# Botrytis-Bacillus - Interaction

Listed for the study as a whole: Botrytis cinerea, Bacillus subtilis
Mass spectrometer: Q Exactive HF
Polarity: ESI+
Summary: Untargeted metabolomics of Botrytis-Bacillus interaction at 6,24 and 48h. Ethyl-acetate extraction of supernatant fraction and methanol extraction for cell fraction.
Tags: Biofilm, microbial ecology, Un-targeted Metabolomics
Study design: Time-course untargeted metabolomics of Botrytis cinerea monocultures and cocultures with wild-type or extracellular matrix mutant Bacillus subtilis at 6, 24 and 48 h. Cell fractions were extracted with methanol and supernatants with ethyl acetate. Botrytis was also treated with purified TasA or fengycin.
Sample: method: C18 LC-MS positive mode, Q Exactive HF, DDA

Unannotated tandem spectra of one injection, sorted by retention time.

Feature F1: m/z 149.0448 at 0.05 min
65.039 14
73.047 46
75.027 26
91.058 100
93.037 34
114.074 8
115.970 22
121.029 37
138.985 15
149.045 42

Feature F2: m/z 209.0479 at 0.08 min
111.880 14
143.965 20
185.928 27
203.938 100

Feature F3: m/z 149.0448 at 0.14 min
53.993 8
65.039 12
73.047 45
75.027 33
91.058 100
93.037 47
115.970 38
116.966 16
121.029 39
121.038 11
143.977 11
149.044 50

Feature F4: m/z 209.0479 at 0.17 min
185.927 23
203.939 100
209.047 15

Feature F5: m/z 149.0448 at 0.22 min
56.931 8
73.047 55
75.027 28
79.949 8
91.058 100
93.037 49
115.970 32
116.967 14
121.029 30
138.986 14
143.977 10
149.045 72

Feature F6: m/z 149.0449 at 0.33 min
55.055 37
56.966 41
65.039 29
85.065 24
91.058 59
93.037 24
105.037 26
108.045 48
118.980 27
121.028 55
121.065 56
149.045 100

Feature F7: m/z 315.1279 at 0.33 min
55.055 3
80.946 5
98.956 3
98.976 3
109.101 4
116.966 48
126.086 2
139.982 3
142.982 32
153.002 6
154.982 7
156.997 7
166.982 6
168.997 20
171.013 100
183.013 5
184.993 2
185.070 4
187.007 3
197.029 3
199.044 5
205.036 2
207.049 6
211.086 6
213.023 7
225.060 99
225.086 3
227.021 4
239.079 5
243.022 2
243.071 36
245.032 2
247.086 3
283.108 26
303.321 2
315.127 5

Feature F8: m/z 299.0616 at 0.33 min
70.100 5
74.096 7
106.876 6
153.041 7
171.012 7
233.008 6
283.029 18
285.028 14
299.063 100

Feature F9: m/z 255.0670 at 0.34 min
56.966 46
74.931 9
81.034 7
108.941 4
114.971 10
116.967 9
127.039 6
129.022 10
132.075 5
140.986 8
144.188 5
147.033 71
158.977 8
164.999 8
165.043 87
169.018 14
182.979 9
183.010 100
183.055 5
190.789 5
195.013 8
201.020 60
213.023 13
219.029 5
220.034 21
223.065 9
237.102 5

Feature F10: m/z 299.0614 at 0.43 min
88.961 6
91.057 11
91.090 5
218.762 22
218.789 17
267.000 7
268.996 6
281.052 5
283.030 20
285.028 8
299.062 100

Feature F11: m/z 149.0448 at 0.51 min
73.047 41
75.027 32
76.100 11
91.058 100
93.037 47
100.009 13
121.028 50
121.038 12
121.065 37
122.917 12
149.045 54

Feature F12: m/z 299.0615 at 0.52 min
73.047 4
74.097 4
91.058 5
157.897 4
183.984 3
218.776 28
266.997 5
281.054 5
283.030 23
285.028 13
299.062 100

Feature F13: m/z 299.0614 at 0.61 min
91.058 4
218.776 20
267.000 4
268.997 5
281.053 9
283.031 19
285.030 7
299.062 100

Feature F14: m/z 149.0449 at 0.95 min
60.904 12
73.047 51
75.027 30
91.058 100
93.037 50
115.970 25
116.967 16
121.029 29
121.065 21
149.045 62

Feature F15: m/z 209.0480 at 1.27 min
64.087 18
67.055 25
70.066 45
181.134 43
185.928 21
191.070 23
203.939 100
209.048 42

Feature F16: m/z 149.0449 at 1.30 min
65.039 14
73.047 50
75.027 22
79.950 12
91.058 100
93.037 50
115.970 24
121.028 30
121.065 25
138.986 11
149.045 44

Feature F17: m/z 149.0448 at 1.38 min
65.039 13
73.047 44
75.027 35
91.058 100
93.037 53
104.898 9
115.970 32
116.966 18
121.029 29
121.040 17
138.986 16
149.045 60

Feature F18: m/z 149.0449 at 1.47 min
61.013 9
65.039 9
66.925 9
73.047 46
75.027 27
79.949 14
91.058 100
93.037 52
115.970 29
116.966 20
121.028 32
121.039 9
121.064 17
138.986 12
149.045 53

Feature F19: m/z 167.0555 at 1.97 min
61.893 38
62.979 32
68.986 37
79.055 46
107.086 52
116.966 36
121.101 44
125.060 60
149.059 39
149.096 49
149.115 53
167.055 100

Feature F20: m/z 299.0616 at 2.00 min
73.048 7
223.085 10
223.108 8
263.760 4
267.112 20
267.196 4
281.055 5
283.028 19
285.027 17
299.061 100

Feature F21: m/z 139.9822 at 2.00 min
74.097 4
80.946 27
95.050 3
98.956 8
116.966 100
139.982 52

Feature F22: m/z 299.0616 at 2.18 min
73.047 5
91.058 7
112.897 4
223.089 18
249.101 8
267.112 51
283.030 17
285.028 9
299.062 100

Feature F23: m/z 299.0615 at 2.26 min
120.937 5
154.036 6
190.022 6
211.087 11
223.085 24
223.109 14
237.071 6
267.113 78
281.052 9
283.029 27
285.028 11
299.061 100

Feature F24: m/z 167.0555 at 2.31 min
107.086 45
116.966 32
121.065 40
121.101 34
125.107 27
127.005 23
167.055 100

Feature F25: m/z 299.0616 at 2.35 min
185.070 5
211.086 9
223.088 28
249.101 7
254.904 2
267.113 100
281.049 2
283.030 5
285.027 3
299.062 35

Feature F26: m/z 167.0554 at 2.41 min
71.059 38
79.055 40
93.070 58
121.102 38
167.056 100

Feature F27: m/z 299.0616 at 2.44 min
57.956 6
69.034 8
135.081 10
267.112 12
276.209 6
281.051 11
283.029 16
285.026 17
291.198 6
299.062 100

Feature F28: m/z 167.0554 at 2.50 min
83.061 83
93.070 76
107.086 58
138.079 69
167.055 100

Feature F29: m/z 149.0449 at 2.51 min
72.980 10
73.047 40
75.027 21
91.058 100
93.037 41
115.970 20
121.029 34
149.045 57

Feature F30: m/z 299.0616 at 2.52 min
253.862 5
266.999 9
281.050 6
283.031 15
285.027 10
299.062 100

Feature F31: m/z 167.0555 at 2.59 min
53.962 40
79.054 54
87.992 38
125.095 42
149.860 41
167.055 100

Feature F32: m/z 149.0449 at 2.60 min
55.080 13
73.047 44
75.027 27
91.058 100
93.037 43
93.070 12
115.970 21
121.029 37
149.044 52

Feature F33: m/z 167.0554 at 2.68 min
93.070 100
107.086 54
115.970 37
121.065 78
121.101 78
149.096 39
167.055 69

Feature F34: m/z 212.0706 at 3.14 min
129.070 18
156.081 100
184.076 33
212.070 13

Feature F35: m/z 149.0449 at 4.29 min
56.017 11
73.047 44
75.026 29
91.058 100
93.037 44
93.070 13
121.029 64
149.044 57

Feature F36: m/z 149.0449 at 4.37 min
65.039 17
73.047 49
75.026 37
91.058 100
93.037 65
121.029 61
127.058 13
149.045 56

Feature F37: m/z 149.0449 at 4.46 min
65.039 16
73.047 47
75.027 34
79.962 11
91.058 100
93.037 46
108.033 14
121.029 58
121.038 16
149.045 49

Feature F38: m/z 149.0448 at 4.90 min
65.039 21
73.047 56
75.027 29
91.058 100
93.037 57
121.029 63
149.045 53

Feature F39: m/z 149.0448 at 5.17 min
65.039 17
73.047 49
75.027 31
91.058 100
93.037 62
96.009 13
121.028 59
149.044 66

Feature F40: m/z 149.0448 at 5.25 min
65.039 15
73.047 54
75.027 24
91.058 100
93.037 63
118.021 12
121.029 69
121.038 20
149.045 55
